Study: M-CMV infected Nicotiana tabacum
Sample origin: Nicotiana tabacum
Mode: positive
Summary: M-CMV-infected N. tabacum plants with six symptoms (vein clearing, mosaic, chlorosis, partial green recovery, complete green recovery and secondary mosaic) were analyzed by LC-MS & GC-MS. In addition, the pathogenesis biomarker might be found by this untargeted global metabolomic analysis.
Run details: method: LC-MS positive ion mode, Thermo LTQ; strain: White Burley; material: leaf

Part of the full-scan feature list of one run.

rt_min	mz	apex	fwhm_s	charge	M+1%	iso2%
4.46	374.2	4.2e4	2	-	-	-
4.46	358.3	3.1e4	2	-	-	-
4.46	295.5	2.9e4	2	-	-	-
4.46	885.8	1.4e4	3	-	-	-
4.46	882.4	1.3e4	3	-	-	-
4.46	510.4	1.3e4	11	-	-	-
4.46	453.3	1.3e4	9	-	-	-
4.46	438.2	1.2e4	5	-	-	-
4.46	327.3	1.2e4	9	-	-	-
4.46	875.7	1.1e4	3	-	-	-
4.47	226.1	5.8e4	2	-	-	-
4.47	346.1	3.0e4	2	-	-	-
4.47	222.1	2.9e4	2	-	-	-
4.47	191.2	2.2e4	3	-	-	-
4.47	392.2	1.8e4	6	-	-	-
4.47	789.7	1.4e4	9	-	-	-
4.47	583.4	1.3e4	6	-	-	-
4.47	446.4	1.2e4	2	-	-	-
4.47	589.6	1.1e4	9	-	-	-
4.48	976.6	4.5e4	2	-	-	-
4.48	953.7	3.6e4	1	-	-	-
4.48	433.4	2.8e4	1	1	34	26
4.48	427.5	2.5e4	3	-	-	-
4.48	303.4	2.4e4	9	-	-	-
4.48	383.5	1.8e4	3	-	-	-
4.48	541.3	1.6e4	13	-	-	-
4.48	351.4	1.5e4	4	-	-	-
4.48	414.3	1.4e4	3	-	-	-
4.48	329.2	1.4e4	8	-	-	-
4.48	371.3	1.3e4	8	-	-	-
4.48	762.3	1.2e4	7	-	-	-
4.48	813.6	1.1e4	4	-	-	-
4.48	231.1	2.6e4	4	-	-	-
4.48	389.3	2.2e4	5	-	-	-
4.48	330.2	1.4e4	3	-	-	-
4.48	411.4	1.2e4	3	-	-	-
4.49	598.3	6.5e4	1	1	24	13
4.49	603.4	3.2e4	2	1	38	-
4.49	407.4	3.0e4	4	-	-	-
4.49	310.3	2.0e4	4	-	-	-
4.49	361.3	1.7e4	15	-	-	-
4.49	259.1	1.6e4	4	-	-	-
4.49	638.5	1.6e4	3	-	-	-
4.49	356.2	1.2e4	10	-	-	-
4.49	328.3	1.1e4	7	-	-	-
4.50	258.2	2.9e4	3	-	-	-
4.50	172.1	2.3e4	7	-	-	-
4.50	893.4	1.9e4	2	-	-	-
4.50	452.2	1.9e4	2	-	-	-
4.50	527.5	1.4e4	4	-	-	-
4.51	363.4	6.6e4	2	1	24	-
4.51	313.3	3.6e4	3	1	35	-
4.51	323.2	3.2e4	2	-	-	-
4.51	422.2	2.0e4	7	-	-	-
4.51	274.1	1.5e4	3	-	-	-
4.51	637.7	1.5e4	4	-	-	-
4.51	322.4	1.2e4	2	-	-	-
4.51	384.3	1.2e4	9	-	-	-
4.51	348.3	4.5e4	2	-	-	-
4.51	325.3	4.0e4	2	-	-	-
4.51	422.4	2.1e4	4	-	-	-
4.51	290.3	2.0e4	3	-	-	-
4.51	352.3	1.4e4	5	-	-	-
4.51	684.3	1.4e4	4	-	-	-
4.51	340.3	1.3e4	4	-	-	-
4.51	405.3	1.3e4	5	-	-	-
4.52	353.4	1.8e4	5	-	-	-
4.52	125.0	1.7e4	57	-	-	-
4.52	546.5	1.5e4	3	-	-	-
4.52	574.5	1.5e4	3	-	-	-
4.52	538.2	1.3e4	6	-	-	-
4.52	587.8	1.3e4	4	-	-	-
4.53	523.4	6.9e4	2	1	55	-
4.53	220.1	5.6e4	3	-	-	-
4.53	393.4	2.9e4	3	-	-	-
4.53	388.2	2.8e4	4	-	-	-
4.53	286.1	2.8e4	6	-	-	-
4.53	225.2	2.6e4	3	-	-	-
4.53	537.5	1.3e4	7	-	-	-
4.53	483.4	1.1e4	5	-	-	-
4.54	212.1	5.2e4	2	-	-	-
4.54	105.2	4.8e4	13	-	-	-
4.54	545.5	2.0e4	3	-	-	-
4.54	402.3	1.7e4	3	-	-	-
4.54	315.3	1.4e4	5	-	-	-
4.54	465.5	1.2e4	3	-	-	-
4.54	230.2	6.0e4	3	-	-	-
4.54	425.4	5.6e4	2	1	25	-
4.54	252.3	2.3e4	4	-	-	-
4.54	539.4	1.8e4	3	-	-	-
4.54	408.2	1.7e4	3	-	-	-
4.54	579.5	1.7e4	3	1	61	-
4.54	466.5	1.6e4	3	-	-	-
4.54	699.4	1.5e4	2	1	66	-
4.54	387.5	1.5e4	8	-	-	-
4.54	463.6	1.2e4	6	-	-	-
4.54	610.3	1.2e4	10	-	-	-
4.55	379.4	5.3e4	2	-	-	-
4.55	320.2	2.3e4	3	-	-	-
4.55	880.1	2.1e4	4	-	-	-
